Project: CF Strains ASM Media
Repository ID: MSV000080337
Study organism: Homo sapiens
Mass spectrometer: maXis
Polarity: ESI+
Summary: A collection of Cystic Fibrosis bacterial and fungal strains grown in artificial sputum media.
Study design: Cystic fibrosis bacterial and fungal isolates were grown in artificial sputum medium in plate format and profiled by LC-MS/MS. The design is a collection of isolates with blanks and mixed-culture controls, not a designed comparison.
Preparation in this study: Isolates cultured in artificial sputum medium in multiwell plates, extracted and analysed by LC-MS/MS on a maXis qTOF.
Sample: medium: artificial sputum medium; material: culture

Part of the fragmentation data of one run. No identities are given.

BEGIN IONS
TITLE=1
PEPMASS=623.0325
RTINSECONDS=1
269.9390 29
413.9780 18
415.9660 19
455.9829 19
477.9872 31
540.0073 85
542.0065 19
558.0065 21
558.0381 29
623.0309 100
END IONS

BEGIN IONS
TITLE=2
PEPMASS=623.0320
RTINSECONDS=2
248.9220 26
393.9660 37
455.9807 30
456.9854 34
475.9977 37
477.9901 23
540.0033 90
541.0043 30
558.0114 45
623.0300 100
END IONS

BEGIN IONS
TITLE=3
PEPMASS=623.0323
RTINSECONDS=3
289.9477 19
353.9484 19
393.9666 21
413.9781 22
455.9834 41
477.9878 32
540.0064 85
558.0142 49
559.0009 26
623.0302 100
END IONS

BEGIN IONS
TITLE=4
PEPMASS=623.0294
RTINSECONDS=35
351.9668 19
353.9529 18
415.9692 24
455.9871 32
475.9942 23
477.9875 43
540.0057 66
540.9991 24
558.0151 24
623.0374 100
END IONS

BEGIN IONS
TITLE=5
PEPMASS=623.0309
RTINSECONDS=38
214.0862 18
246.9736 18
349.9699 20
351.9632 31
393.9718 29
419.1063 18
477.9851 51
540.0080 44
558.0151 34
623.0300 100
END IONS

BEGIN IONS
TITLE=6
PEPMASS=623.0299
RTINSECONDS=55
254.9290 17
413.9751 22
419.1189 16
455.9775 17
457.9877 21
475.9830 24
477.9861 59
540.0047 100
559.0209 22
623.0324 94
END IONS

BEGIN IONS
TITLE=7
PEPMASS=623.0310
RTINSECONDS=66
269.9370 15
351.9537 17
393.9665 41
415.9746 18
475.9999 24
477.9896 30
540.0056 57
558.0173 28
595.1812 14
623.0316 100
END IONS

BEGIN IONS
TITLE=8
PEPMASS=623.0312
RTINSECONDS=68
267.9418 18
291.9393 23
331.9521 32
393.9724 33
413.9735 19
455.9888 40
475.9892 47
477.9949 18
540.0082 79
623.0361 100
END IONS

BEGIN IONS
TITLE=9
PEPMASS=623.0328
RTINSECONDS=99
329.9645 25
393.9706 23
455.9790 38
457.9860 29
476.0001 32
477.9921 37
540.0055 100
541.0104 23
558.0186 67
623.0308 69
END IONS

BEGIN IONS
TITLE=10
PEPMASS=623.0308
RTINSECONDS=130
331.9536 15
393.9725 17
455.8526 15
455.9828 15
475.9916 22
477.9918 28
500.7042 19
540.0074 53
558.0099 26
623.0280 100
END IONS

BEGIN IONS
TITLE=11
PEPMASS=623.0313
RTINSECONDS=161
120.0848 29
257.1717 24
270.0090 25
287.9489 26
413.9688 26
415.9700 26
477.9913 61
540.0061 85
570.3211 25
623.0323 100
END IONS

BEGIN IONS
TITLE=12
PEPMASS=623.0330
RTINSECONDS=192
199.1842 22
248.2011 29
331.9607 23
434.7585 25
457.0840 25
457.9828 36
540.0059 61
541.0004 31
585.4207 27
623.0297 100
END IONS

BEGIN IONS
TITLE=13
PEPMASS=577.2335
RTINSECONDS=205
132.0031 10
136.0764 11
180.0754 10
189.0977 10
257.0950 10
267.1345 14
333.0879 11
352.1343 13
559.2288 10
577.2322 100
END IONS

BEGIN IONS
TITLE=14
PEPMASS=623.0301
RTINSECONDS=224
110.0684 21
226.9880 27
285.0619 21
331.9498 28
344.9904 27
476.0245 21
477.9905 49
540.0056 53
540.9976 25
623.0352 100
END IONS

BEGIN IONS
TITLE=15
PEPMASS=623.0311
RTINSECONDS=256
289.9437 25
351.9584 24
393.9680 24
415.9678 30
477.9872 25
478.9922 22
540.0079 51
558.0059 35
559.0224 20
623.0272 100
END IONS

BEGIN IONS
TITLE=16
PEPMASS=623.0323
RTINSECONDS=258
246.9185 29
393.9742 35
413.9878 39
415.9708 40
455.9854 33
477.9909 82
540.0031 100
541.0156 45
558.0122 67
623.0280 90
END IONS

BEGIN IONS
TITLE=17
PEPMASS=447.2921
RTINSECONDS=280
102.0981 16
117.0717 18
124.1172 16
169.9028 17
173.1205 17
189.1033 16
198.1196 16
204.0643 16
427.3134 16
447.2924 100
END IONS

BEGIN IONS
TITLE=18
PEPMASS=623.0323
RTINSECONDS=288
208.9694 24
248.9286 25
415.9622 31
415.9775 25
475.9942 36
477.9950 42
540.0085 100
541.0068 38
558.0128 67
623.0334 82
END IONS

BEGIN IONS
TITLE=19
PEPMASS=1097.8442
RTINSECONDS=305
538.9131 38
539.9169 10
540.9143 100
541.9135 22
542.9115 43
543.9144 4
560.8959 33
561.9022 7
562.8929 26
563.8898 4
END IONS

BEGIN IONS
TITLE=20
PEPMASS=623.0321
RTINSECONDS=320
287.9577 20
309.9554 22
415.9674 22
475.9922 40
477.9901 61
540.0061 48
541.0137 26
558.0178 28
621.3000 39
623.0278 100
END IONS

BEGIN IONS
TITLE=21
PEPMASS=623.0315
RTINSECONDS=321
351.9532 42
415.9726 41
475.9985 45
476.9957 45
477.9924 51
540.0047 100
558.0187 100
558.0667 47
559.0079 43
623.0286 94
END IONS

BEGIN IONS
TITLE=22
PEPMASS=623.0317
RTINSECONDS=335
155.0711 26
161.0033 23
332.9540 31
409.1614 26
476.0227 26
477.9942 33
540.0090 100
558.0144 50
621.4176 64
623.0388 88
END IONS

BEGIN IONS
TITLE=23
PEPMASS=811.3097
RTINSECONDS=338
410.1651 4
425.1367 100
426.1404 26
427.1364 13
427.2028 2
428.1433 3
429.2683 2
END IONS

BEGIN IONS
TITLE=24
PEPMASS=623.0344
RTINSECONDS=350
95.0873 22
299.2588 100
300.2559 20
366.7258 24
394.0027 18
415.9675 31
453.1836 55
540.0059 38
558.0142 37
623.0350 46
END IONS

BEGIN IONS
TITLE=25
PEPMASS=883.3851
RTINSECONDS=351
256.1652 12
279.1158 11
293.2076 11
305.1620 11
355.9981 11
378.7142 10
453.1889 100
454.1909 37
751.0776 10
864.1308 11
END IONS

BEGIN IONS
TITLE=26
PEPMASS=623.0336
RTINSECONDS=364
132.0007 28
299.2630 48
393.9655 59
455.9885 61
477.9939 47
540.0057 73
557.7769 32
558.0096 78
615.8564 34
623.0291 100
END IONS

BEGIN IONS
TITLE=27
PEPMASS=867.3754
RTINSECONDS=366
119.0891 3
126.0581 3
135.0834 2
142.9481 3
437.1916 11
438.1941 7
453.1679 100
454.1717 21
455.1674 12
456.1731 3
END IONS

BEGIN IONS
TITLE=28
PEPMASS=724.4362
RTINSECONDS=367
132.9960 6
143.0957 6
323.1499 6
348.2431 7
435.0897 7
437.1940 100
437.2776 8
438.1969 25
439.2025 19
480.9745 6
END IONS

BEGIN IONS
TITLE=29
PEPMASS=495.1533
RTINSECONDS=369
153.0944 14
184.0701 13
185.0791 17
259.1264 20
260.1329 23
279.1887 12
373.0333 14
437.1949 100
438.2040 19
461.1938 13
END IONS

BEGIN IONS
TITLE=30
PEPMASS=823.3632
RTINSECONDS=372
158.9138 11
171.0993 11
395.3331 10
437.1925 100
438.1994 42
439.2112 14
489.2505 12
565.7723 12
686.9857 12
689.5254 12
END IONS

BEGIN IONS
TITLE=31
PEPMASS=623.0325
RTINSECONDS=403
352.9497 30
393.9675 99
415.9686 48
540.0103 33
558.0133 45
581.0613 29
621.2700 31
621.4217 31
621.4731 29
623.0329 100
END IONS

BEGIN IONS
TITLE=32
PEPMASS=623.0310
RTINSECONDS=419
86.0986 32
103.9888 32
190.9282 30
283.0232 41
393.9720 47
455.9888 45
477.9864 52
540.0023 74
541.0139 60
623.0339 100
END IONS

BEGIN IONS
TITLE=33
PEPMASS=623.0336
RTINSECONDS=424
127.9917 29
207.9131 28
283.0218 30
373.9574 37
413.9641 42
415.9777 61
477.9943 30
540.0096 100
558.0170 43
623.0297 69
END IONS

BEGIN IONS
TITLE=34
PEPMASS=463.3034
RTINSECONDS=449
127.0422 13
133.1131 15
146.0594 15
171.9821 12
177.1162 12
199.0979 13
258.1481 12
283.8986 11
331.1247 12
463.3052 100
END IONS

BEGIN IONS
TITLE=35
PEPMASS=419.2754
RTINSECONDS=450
193.0904 12
253.0853 11
265.1396 10
265.7339 10
293.1332 13
297.2757 29
313.2047 13
365.2199 14
376.3197 11
419.2786 100
END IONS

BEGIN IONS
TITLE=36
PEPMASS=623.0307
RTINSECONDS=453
267.9320 25
321.1948 36
323.2538 42
393.9683 26
415.9706 36
455.9898 23
477.9886 30
540.0131 60
558.0131 33
623.0361 100
END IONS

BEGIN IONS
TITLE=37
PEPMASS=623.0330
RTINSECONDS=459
300.9059 16
306.1770 16
321.2434 31
323.2562 66
324.2609 33
383.7366 17
497.1385 18
619.4485 27
621.3964 17
623.0289 100
END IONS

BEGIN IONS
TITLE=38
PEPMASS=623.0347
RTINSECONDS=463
133.0627 20
290.9420 21
321.2415 28
333.1245 23
461.9164 21
477.9803 30
518.0209 21
540.0004 95
620.4420 25
623.0357 100
END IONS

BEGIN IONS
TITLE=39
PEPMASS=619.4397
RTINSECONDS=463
125.9912 32
129.1480 35
186.9662 31
252.9242 34
393.9691 32
413.9759 50
477.9805 52
540.0121 100
559.0179 38
619.4371 89
END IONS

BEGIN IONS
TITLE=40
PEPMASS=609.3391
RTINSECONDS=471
109.1015 6
114.0948 6
125.1026 6
178.1467 7
198.1727 6
246.0231 6
265.1671 6
333.8284 6
340.3208 6
609.3396 100
END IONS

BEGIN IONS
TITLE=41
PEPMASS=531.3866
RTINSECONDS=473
140.0753 13
163.0731 12
174.9274 14
176.0676 12
184.0853 10
289.0058 11
331.2297 13
375.1948 13
383.3359 11
531.3868 100
END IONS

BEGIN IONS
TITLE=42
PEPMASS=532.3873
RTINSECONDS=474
104.1062 23
132.1038 24
151.1114 23
249.1512 22
264.2684 21
271.1013 21
283.2695 24
293.2520 23
529.4210 21
532.3920 100
END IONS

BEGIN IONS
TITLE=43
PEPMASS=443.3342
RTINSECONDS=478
82.9464 7
151.9262 6
174.1055 6
197.1334 6
204.1384 5
206.9742 5
261.1354 6
331.2914 5
379.9730 6
443.3356 100
END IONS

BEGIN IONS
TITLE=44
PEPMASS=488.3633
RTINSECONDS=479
143.0649 23
162.0189 22
174.1029 27
185.1606 20
228.9962 22
296.3034 22
306.2886 20
315.1888 22
381.0859 20
488.3615 100
END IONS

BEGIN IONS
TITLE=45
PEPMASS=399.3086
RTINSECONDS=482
114.0928 12
133.0605 12
135.1252 8
140.0683 10
145.0594 9
173.0814 9
176.0186 12
217.1043 10
354.2304 9
399.3089 100
END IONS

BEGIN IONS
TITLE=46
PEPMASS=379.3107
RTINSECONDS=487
125.0048 17
152.0583 14
164.9338 15
167.0646 16
182.0849 21
273.0518 13
273.2160 13
293.2348 15
309.2419 15
379.3074 100
END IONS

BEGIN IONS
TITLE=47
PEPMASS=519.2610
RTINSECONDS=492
132.1011 8
138.0497 9
142.9456 8
152.0557 8
152.9910 8
251.0493 9
298.1052 8
359.2004 8
455.8305 9
519.2616 100
END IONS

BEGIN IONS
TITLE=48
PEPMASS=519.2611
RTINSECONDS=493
76.0949 8
131.0001 10
136.0526 8
197.0744 9
265.1508 10
268.2869 8
360.3318 8
363.1761 13
364.1821 8
519.2628 100
END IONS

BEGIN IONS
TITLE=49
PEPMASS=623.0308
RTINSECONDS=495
268.9744 29
289.9446 31
297.0940 28
392.9576 30
475.9861 35
535.4152 32
540.0068 100
558.0208 74
577.3556 27
623.0363 82
END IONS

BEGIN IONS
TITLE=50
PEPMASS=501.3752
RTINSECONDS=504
124.1141 12
136.0510 33
246.9625 12
278.1867 13
319.1741 12
385.1707 12
419.2281 15
446.2605 13
498.2839 15
501.3742 100
END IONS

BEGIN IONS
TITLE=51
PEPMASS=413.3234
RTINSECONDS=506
110.0920 10
119.0913 9
125.0003 14
138.9856 10
156.1073 11
185.0711 10
187.1483 11
217.1054 10
299.1898 11
413.3249 100
END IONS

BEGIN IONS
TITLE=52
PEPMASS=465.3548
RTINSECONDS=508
81.0741 7
102.0927 7
123.1184 10
202.1181 7
311.2950 42
312.2980 12
328.3192 16
368.3522 100
463.3564 7
465.3553 25
END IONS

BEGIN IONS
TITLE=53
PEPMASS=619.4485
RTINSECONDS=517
117.0905 100
119.0892 44
175.1385 42
198.8618 58
215.1404 55
234.1839 42
286.3085 58
449.3273 42
477.3114 45
610.2314 52
END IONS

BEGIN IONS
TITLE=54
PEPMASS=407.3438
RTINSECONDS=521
93.0717 12
96.0854 14
109.1037 12
110.1234 12
184.0750 23
196.1019 11
209.0841 12
264.2720 40
321.1416 14
407.3438 100
END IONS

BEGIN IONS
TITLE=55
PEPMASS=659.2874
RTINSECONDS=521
162.9080 4
184.0693 4
278.1437 4
310.2356 4
391.3203 4
436.8833 4
527.1756 6
614.0774 4
639.3118 5
659.2846 100
END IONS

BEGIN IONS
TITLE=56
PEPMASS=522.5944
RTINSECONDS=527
95.0845 12
122.0356 16
147.8642 13
172.0054 14
299.3044 13
359.3476 14
365.9075 14
435.2515 12
505.4340 15
522.5950 100
END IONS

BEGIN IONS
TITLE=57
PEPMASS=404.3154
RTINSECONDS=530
120.0827 100
120.1007 18
121.0809 18
125.0004 34
136.0185 18
182.0840 46
184.0751 35
204.0672 17
264.2679 21
321.2805 20
END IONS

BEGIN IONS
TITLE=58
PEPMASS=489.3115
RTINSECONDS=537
176.0911 8
191.1479 11
195.0065 11
201.0710 10
240.1192 11
251.0527 12
443.3383 9
487.2905 12
487.3594 14
489.3121 100
END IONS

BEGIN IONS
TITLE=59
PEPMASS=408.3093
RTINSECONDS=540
104.1084 58
125.0003 59
150.1086 51
182.0835 56
184.0737 96
185.0820 57
250.1762 100
265.2700 51
283.1889 50
408.3071 52
END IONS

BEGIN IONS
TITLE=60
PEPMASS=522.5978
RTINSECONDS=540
56.9673 11
95.0923 7
115.0736 8
165.0921 8
181.9556 10
197.0996 8
235.1431 8
270.3174 12
356.1332 7
522.5959 100
END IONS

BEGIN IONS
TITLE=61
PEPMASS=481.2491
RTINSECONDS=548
113.0420 7
172.0212 9
184.9171 9
235.0508 8
239.1471 10
275.0795 11
276.0855 10
425.1826 20
464.5122 8
481.2476 100
END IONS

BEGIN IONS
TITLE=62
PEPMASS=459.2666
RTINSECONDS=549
120.0478 9
174.1106 9
215.0493 9
291.0795 100
292.0832 16
347.1414 38
348.1465 13
403.2042 53
404.2030 17
456.4511 9
END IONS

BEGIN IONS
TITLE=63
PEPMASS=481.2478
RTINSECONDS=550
133.0674 8
137.1291 10
179.1007 8
196.1076 9
275.0809 20
293.1026 8
382.2820 10
425.1792 26
425.4669 8
481.2474 100
END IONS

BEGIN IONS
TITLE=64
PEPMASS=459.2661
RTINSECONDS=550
147.1153 20
255.2120 14
263.0451 13
291.0776 70
292.0870 33
293.0855 15
347.1427 100
348.1355 14
359.3294 13
403.2040 27
END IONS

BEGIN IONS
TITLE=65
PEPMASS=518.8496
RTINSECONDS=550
102.0589 39
135.1206 41
199.1788 59
227.1734 56
342.2021 42
352.2479 72
370.2578 38
403.2055 83
455.2900 72
481.2483 100
END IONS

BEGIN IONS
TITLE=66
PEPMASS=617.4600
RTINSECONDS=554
81.0705 14
135.1181 12
265.2869 13
327.2151 12
411.3896 13
412.3821 11
531.3580 11
570.3161 12
615.5693 18
617.4597 100
END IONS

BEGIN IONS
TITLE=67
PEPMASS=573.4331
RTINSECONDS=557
113.0946 12
121.0624 13
290.0637 14
339.2943 12
388.1329 13
411.3673 14
513.2745 12
528.3561 11
571.2553 12
573.4332 100
END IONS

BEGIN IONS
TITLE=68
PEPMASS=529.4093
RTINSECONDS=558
88.0759 13
98.9215 13
100.0735 14
148.0866 12
155.1179 13
171.1019 13
199.1897 17
252.1246 13
412.2889 14
529.4067 100
END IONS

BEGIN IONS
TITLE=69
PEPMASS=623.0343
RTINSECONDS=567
155.0758 27
286.3150 27
291.2333 28
393.9792 28
464.3500 29
477.9902 60
540.0029 100
558.0029 36
558.0447 33
621.3937 39
END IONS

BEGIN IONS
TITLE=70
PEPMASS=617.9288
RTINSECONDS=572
133.0867 96
144.0792 92
188.1004 42
209.1038 53
210.1166 43
221.1361 100
253.2905 45
331.1674 42
352.3689 50
446.7178 44
END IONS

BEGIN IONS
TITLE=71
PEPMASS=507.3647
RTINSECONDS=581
88.0815 30
102.0920 32
111.1227 30
255.0909 32
255.8089 30
256.2612 86
284.2955 35
463.3524 41
505.3971 29
507.3604 100
END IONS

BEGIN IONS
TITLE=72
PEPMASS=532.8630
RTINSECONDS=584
130.0507 63
200.1840 57
214.0452 59
290.9279 62
417.2249 67
418.2238 100
495.2941 63
530.4291 80
530.5168 72
532.8578 86
END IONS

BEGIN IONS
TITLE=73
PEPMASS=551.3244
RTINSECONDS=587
165.1150 14
218.0686 14
225.1467 15
296.3041 17
411.3823 34
491.3357 15
495.2982 21
508.5507 19
548.3933 25
551.3252 100
END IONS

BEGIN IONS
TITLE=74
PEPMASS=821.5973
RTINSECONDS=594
87.0214 6
99.9921 7
177.1109 6
184.0742 100
185.0774 16
265.2675 7
633.5836 8
818.6830 10
819.0151 7
821.5956 52
END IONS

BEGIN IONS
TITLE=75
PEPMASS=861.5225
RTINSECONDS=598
177.1111 10
184.0750 41
190.9010 9
276.2808 8
286.3113 16
523.1328 9
597.3131 9
839.6664 9
857.6876 9
861.5177 100
END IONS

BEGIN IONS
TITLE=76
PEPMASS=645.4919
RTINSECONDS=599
82.9464 4
107.0949 4
121.0168 4
203.1230 4
274.9903 4
319.2141 4
329.2027 4
362.7439 5
417.3749 4
645.4915 100
END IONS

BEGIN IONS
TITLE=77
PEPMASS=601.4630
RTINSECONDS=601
115.0267 8
194.1442 9
226.8832 7
239.1285 7
329.0368 7
333.2657 7
359.2423 7
428.2220 7
496.4517 7
601.4638 100
END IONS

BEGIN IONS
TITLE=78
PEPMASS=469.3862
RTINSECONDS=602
120.0783 20
159.0795 14
322.3434 12
344.8098 13
374.2943 17
382.3091 14
427.2799 13
466.5436 19
467.5385 26
469.3880 100
END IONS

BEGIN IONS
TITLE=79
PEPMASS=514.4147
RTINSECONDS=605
207.1913 12
331.1463 10
397.3656 11
408.8777 18
496.1551 14
502.8101 11
511.3372 11
511.5813 20
512.5568 11
514.4138 100
END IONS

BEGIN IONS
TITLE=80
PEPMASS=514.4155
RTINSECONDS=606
155.1402 25
161.0914 24
175.8301 26
256.2672 33
309.1196 25
397.3675 24
397.3953 23
511.5799 29
512.5560 29
514.4164 100
END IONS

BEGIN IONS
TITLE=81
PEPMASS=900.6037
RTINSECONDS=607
83.9941 10
86.0948 10
184.0746 12
200.1223 10
229.1554 15
580.9802 11
758.5378 11
837.7019 10
862.3846 11
900.5961 100
END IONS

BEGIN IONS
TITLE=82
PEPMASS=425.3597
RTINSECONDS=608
132.1013 12
198.1503 11
213.0084 11
213.0809 12
249.1540 11
271.2383 12
387.2450 11
422.3883 10
423.8072 12
425.3616 100
END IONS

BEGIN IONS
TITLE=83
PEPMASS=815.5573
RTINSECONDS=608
117.0895 12
125.0017 9
157.1098 10
175.1336 24
184.0743 100
186.1211 14
215.1416 17
233.1762 13
309.2278 10
813.6777 18
END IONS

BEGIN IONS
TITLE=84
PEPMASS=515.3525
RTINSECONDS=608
109.1036 14
123.1140 15
318.7946 15
369.3493 19
381.2871 13
397.3659 35
411.2726 17
469.3924 14
513.4160 100
515.3552 46
END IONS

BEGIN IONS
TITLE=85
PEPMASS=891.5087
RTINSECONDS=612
81.0760 5
87.0437 6
234.1841 5
381.2799 6
432.8792 6
640.2365 8
794.2339 6
805.4156 6
888.5167 7
891.5084 100
END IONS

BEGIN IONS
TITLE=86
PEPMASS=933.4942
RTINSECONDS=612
184.0802 11
242.2899 9
278.9468 8
667.3771 8
757.5207 11
875.5370 100
875.6564 11
876.5377 65
877.5381 12
877.7035 9
END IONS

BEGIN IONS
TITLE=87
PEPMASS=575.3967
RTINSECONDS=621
119.0696 12
251.0516 17
291.2333 11
307.1054 32
308.1119 12
363.1712 100
364.1710 14
419.2341 34
475.2958 27
575.4050 13
END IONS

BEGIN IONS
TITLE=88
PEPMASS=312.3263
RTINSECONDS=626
81.0740 15
102.0939 10
108.0843 10
117.0715 8
117.8989 8
186.0674 11
268.2931 9
294.3043 9
310.3611 8
312.3255 100
END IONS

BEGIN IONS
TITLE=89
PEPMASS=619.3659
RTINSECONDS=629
196.0687 45
230.9769 50
472.3264 45
475.9931 58
524.3427 48
540.0052 64
558.0209 64
559.5177 70
616.4745 48
619.3676 100
END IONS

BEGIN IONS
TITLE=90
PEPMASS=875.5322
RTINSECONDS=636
101.1002 12
196.8624 14
215.1635 13
229.1402 13
297.1349 14
300.1097 15
739.5400 13
753.1489 12
787.9260 14
875.5345 100
END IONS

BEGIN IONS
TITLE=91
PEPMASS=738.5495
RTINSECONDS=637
87.0436 5
98.9927 6
200.1362 5
540.3985 6
559.5341 6
583.3155 5
695.4835 7
735.4565 13
736.4557 5
738.5475 100
END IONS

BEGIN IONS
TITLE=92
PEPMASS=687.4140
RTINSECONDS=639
87.0493 14
157.1022 14
175.1295 15
225.8989 11
481.2460 14
627.3235 12
685.0850 11
685.3907 12
685.4323 23
687.4135 100
END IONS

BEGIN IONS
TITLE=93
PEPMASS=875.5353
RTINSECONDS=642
117.0923 15
150.0647 15
178.1175 15
429.2633 17
429.3127 15
738.5472 32
817.5950 30
873.0916 18
873.6024 21
875.5289 100
END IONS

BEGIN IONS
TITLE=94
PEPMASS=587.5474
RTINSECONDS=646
188.0768 8
188.1504 7
226.9549 8
420.3155 7
464.9884 6
496.3408 6
545.3636 10
559.4402 7
585.4744 8
587.5488 100
END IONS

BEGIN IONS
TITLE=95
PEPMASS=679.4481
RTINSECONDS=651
493.2539 34
495.2588 21
549.3101 84
550.3160 50
551.3248 24
605.3745 100
606.3781 22
661.4355 32
677.4100 44
677.5477 21
END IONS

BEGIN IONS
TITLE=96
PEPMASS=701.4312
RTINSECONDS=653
174.1371 3
252.2695 4
264.2699 16
265.2754 4
282.2817 2
502.4893 6
520.5103 5
645.3585 5
698.9495 3
701.4316 100
END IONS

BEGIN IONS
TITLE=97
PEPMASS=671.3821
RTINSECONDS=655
124.0850 9
127.1116 8
283.2574 8
319.1853 7
579.4001 8
603.4199 7
643.3481 7
669.4500 8
669.6843 7
671.3823 100
END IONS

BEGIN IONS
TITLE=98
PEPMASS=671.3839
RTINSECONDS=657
85.1018 12
107.1381 10
159.0018 11
194.1223 11
206.1399 12
284.2707 12
311.3116 16
533.4535 12
669.4320 18
671.3829 100
END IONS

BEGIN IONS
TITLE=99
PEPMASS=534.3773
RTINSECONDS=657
130.9707 13
281.2948 31
282.2798 100
283.2861 16
299.3056 37
352.3647 24
362.3463 16
363.7911 18
426.8026 15
531.3906 25
END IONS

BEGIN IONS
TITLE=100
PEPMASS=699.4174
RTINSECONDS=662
117.0914 7
187.0702 8
206.1375 9
264.2702 11
333.1471 7
335.2148 7
606.3650 8
634.6070 7
689.4499 7
699.4163 100
END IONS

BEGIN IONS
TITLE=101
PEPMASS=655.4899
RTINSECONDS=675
309.3297 12
325.3125 11
335.2832 16
375.2527 12
410.1331 14
569.5764 12
588.5613 15
601.4933 14
652.5790 12
655.4930 100
END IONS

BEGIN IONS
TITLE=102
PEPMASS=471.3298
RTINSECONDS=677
82.9445 13
151.0772 13
216.9258 13
242.2807 12
288.1853 14
320.3018 16
405.9692 15
425.2920 18
427.3090 18
471.3333 100
END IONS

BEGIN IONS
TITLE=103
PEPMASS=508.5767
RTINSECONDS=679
253.2655 9
254.2808 12
256.2644 11
264.2674 34
265.2740 14
282.3199 13
284.2915 12
469.3722 17
505.3251 11
508.5773 100
END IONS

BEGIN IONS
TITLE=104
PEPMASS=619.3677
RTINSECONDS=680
133.0901 14
302.8710 13
313.2714 13
318.8160 13
342.7749 14
369.1049 15
393.9709 20
557.3641 16
615.5755 13
619.3637 100
END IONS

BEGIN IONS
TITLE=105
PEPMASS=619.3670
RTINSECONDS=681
225.1081 27
242.2897 26
250.9080 25
477.9815 40
574.4012 31
575.2972 32
616.5328 30
617.3327 28
617.4117 32
619.3699 100
END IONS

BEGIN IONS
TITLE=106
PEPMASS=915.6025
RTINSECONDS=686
77.0709 18
172.9819 17
175.1324 16
299.2588 16
327.3268 19
446.6977 16
470.8625 16
552.5047 29
912.5917 18
915.6014 100
END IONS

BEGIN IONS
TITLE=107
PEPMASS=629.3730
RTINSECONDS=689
117.0890 4
135.0004 4
162.0441 4
183.0594 4
231.1580 4
317.2086 6
389.2744 4
553.3443 4
612.1630 4
629.3727 100
END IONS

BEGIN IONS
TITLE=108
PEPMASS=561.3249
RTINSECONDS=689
109.1016 14
168.1405 15
223.8782 13
264.2909 13
319.2210 15
453.4579 16
558.8345 16
559.3838 85
559.5213 52
561.3287 100
END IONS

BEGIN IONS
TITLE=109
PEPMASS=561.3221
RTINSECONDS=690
175.0348 15
284.3036 14
322.3392 15
457.2790 15
507.3304 15
515.3226 22
558.4814 14
559.3857 44
559.5191 50
561.3223 100
END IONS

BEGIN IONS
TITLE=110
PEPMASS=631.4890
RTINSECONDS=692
195.1037 10
268.2999 12
289.1102 11
293.2348 14
313.2784 10
532.4615 10
628.7493 11
629.3707 100
629.4744 13
631.4927 44
END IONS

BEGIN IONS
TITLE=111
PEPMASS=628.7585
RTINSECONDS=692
117.0906 39
117.1104 32
215.1434 33
227.1257 33
273.1831 100
323.2215 34
331.3306 33
364.1796 33
559.3667 33
627.2200 32
END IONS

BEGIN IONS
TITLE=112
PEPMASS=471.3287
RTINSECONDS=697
189.1664 17
239.1535 10
248.1608 11
287.1806 17
423.3211 8
426.4269 12
468.3602 8
469.2037 16
469.3755 32
471.3321 100
END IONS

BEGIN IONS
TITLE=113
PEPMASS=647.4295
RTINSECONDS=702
264.2688 6
469.4354 4
475.3130 5
530.3673 7
608.4192 100
609.2554 4
609.4229 43
610.4370 4
645.5030 5
647.4309 18
END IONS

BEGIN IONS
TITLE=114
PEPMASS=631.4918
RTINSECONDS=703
319.2251 21
418.2479 23
419.2479 23
474.3143 92
475.3190 33
530.3751 91
531.3803 50
586.4373 100
587.4363 35
631.4907 88
END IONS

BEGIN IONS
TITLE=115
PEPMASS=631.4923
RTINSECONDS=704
319.2256 30
418.2466 23
474.3138 66
475.3092 28
530.3727 87
531.3793 36
531.4398 13
586.4337 91
587.4387 34
631.4932 100
END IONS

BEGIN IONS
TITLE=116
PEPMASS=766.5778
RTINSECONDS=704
178.1252 10
182.1404 14
184.0798 17
207.0623 11
215.1809 10
216.9310 11
283.1985 11
362.0239 12
631.0087 10
766.5739 100
END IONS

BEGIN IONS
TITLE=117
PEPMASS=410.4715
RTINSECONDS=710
100.0279 10
114.1267 10
158.1981 12
186.1897 13
274.1040 12
285.1156 12
368.3875 17
386.2679 10
408.3695 19
410.4732 100
END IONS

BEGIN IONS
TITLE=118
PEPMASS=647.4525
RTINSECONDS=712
344.9785 11
530.3831 12
535.3284 22
536.3366 14
576.4961 21
577.4985 25
578.5056 14
591.3987 19
608.4193 100
609.4190 48
END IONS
